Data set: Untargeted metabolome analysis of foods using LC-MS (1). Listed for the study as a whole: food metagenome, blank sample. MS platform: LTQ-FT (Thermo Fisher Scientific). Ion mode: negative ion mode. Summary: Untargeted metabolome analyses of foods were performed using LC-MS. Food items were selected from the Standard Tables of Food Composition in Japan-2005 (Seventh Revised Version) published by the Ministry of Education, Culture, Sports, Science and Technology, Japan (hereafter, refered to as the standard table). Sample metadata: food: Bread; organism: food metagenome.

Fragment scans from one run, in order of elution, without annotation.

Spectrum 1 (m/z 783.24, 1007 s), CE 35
m/z (Th);rel_int
665.28;100.0
502.99;33.7
545.33;21.6
340.88;15.0
587.12;14.3
664.65;9.7
383.26;8.6
425.02;7.4
442.92;7.1
604.92;4.1
323.14;3.8
441.23;3.5
440.46;3.4

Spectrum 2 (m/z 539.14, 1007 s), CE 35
m/z (Th);rel_int
503.22;100.0
504.23;29.4
341.02;24.1
383.20;19.6
160.91;19.2
425.01;16.8
505.21;12.6
443.10;12.4
198.98;8.3
178.96;7.9
481.13;7.6
385.30;6.3
379.13;6.0
384.30;5.9
280.79;5.8
425.94;5.4
342.08;5.2
483.16;4.4
443.77;4.3
262.86;4.1

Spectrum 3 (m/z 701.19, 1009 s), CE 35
m/z (Th);rel_int
665.18;100.0
545.28;16.2
587.08;14.3
502.69;11.3
383.19;9.9
341.13;8.2
442.96;7.8
604.87;6.1
425.12;4.2
301.10;3.3

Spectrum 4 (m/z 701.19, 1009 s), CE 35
m/z (Th);rel_int
665.21;100.0
666.35;47.5
443.00;8.2
545.37;8.1
587.27;7.8
424.84;6.4
341.06;4.5
503.24;4.1
588.38;3.8
604.97;3.1

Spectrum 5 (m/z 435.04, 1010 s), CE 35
m/z (Th);rel_int
317.00;100.0
335.13;57.4
398.87;53.1
416.72;36.1
295.06;35.9
255.06;19.9
377.09;12.3
404.37;10.3
345.11;9.9
306.84;8.9
288.91;6.7
396.71;6.6
375.00;6.5
390.55;6.0
236.75;5.9
391.19;4.7
357.14;4.0
366.26;3.8
417.35;3.6
296.20;3.3

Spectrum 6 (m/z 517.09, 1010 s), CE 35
m/z (Th);rel_int
174.93;100.0
479.29;44.3
481.06;31.0
439.11;21.3

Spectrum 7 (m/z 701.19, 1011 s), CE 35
m/z (Th);rel_int
665.18;100.0
545.28;17.0
587.10;10.5
502.97;8.9
341.02;6.4
605.10;5.4
383.23;5.3
425.00;4.3
359.00;4.1
580.96;3.5
442.97;3.1

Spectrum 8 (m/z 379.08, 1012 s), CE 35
m/z (Th);rel_int
161.07;100.0
178.94;46.8
341.08;38.4
280.90;21.9
343.32;8.5
162.13;8.3
221.02;6.9
342.17;6.3
142.93;5.8
262.33;5.7
321.15;5.1
199.04;4.1
162.97;3.6
311.10;3.6

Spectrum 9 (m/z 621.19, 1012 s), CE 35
m/z (Th);rel_int
279.88;100.0
503.03;92.8
278.95;89.2
383.39;87.2
425.21;73.3
504.02;70.5
504.67;57.1
340.85;53.7
443.07;50.0
424.55;43.8
443.80;40.4
384.19;38.6
446.04;32.5
548.94;29.3
562.02;21.5
263.12;21.4
524.09;17.8
586.84;17.5
402.37;15.5
486.28;14.5
281.66;14.4
511.09;14.4
477.92;13.4
425.90;13.1
341.61;11.9
478.83;11.2
179.17;8.7
533.87;8.7
288.11;8.6
222.28;8.6
442.41;8.1
613.83;7.1
324.21;5.4

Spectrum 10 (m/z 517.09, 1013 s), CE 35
m/z (Th);rel_int
481.03;100.0
174.96;62.0
385.38;16.3
499.10;11.6
459.42;9.2
478.88;8.3
417.44;5.2
399.38;5.1
458.63;4.4
276.82;3.7
450.12;3.6
406.97;3.2
482.41;3.2

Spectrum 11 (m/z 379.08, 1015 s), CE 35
m/z (Th);rel_int
161.00;100.0
178.90;55.2
341.14;39.2
280.89;20.2
262.85;12.1
342.20;10.5
162.02;9.5
321.14;9.3
221.01;9.3
343.16;7.6
143.00;5.6
118.75;5.2
198.89;5.0
113.00;4.8
311.05;3.8
282.04;3.8
179.94;3.4
289.02;3.1

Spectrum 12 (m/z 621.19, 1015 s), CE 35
m/z (Th);rel_int
504.19;100.0
503.16;89.6
279.06;84.9
280.14;61.5
341.22;46.4
280.99;45.5
442.88;45.0
342.15;43.4
383.23;32.0
425.04;28.6
443.97;26.4
506.39;26.3
562.73;26.3
553.84;25.3
384.20;21.1
586.45;19.7
584.03;19.0
323.26;18.2
364.89;14.6
557.61;12.4
548.89;9.3
219.86;8.9
222.20;7.1
410.22;6.2
425.97;5.9
442.17;4.4
281.75;3.7
558.83;3.6
260.98;3.6
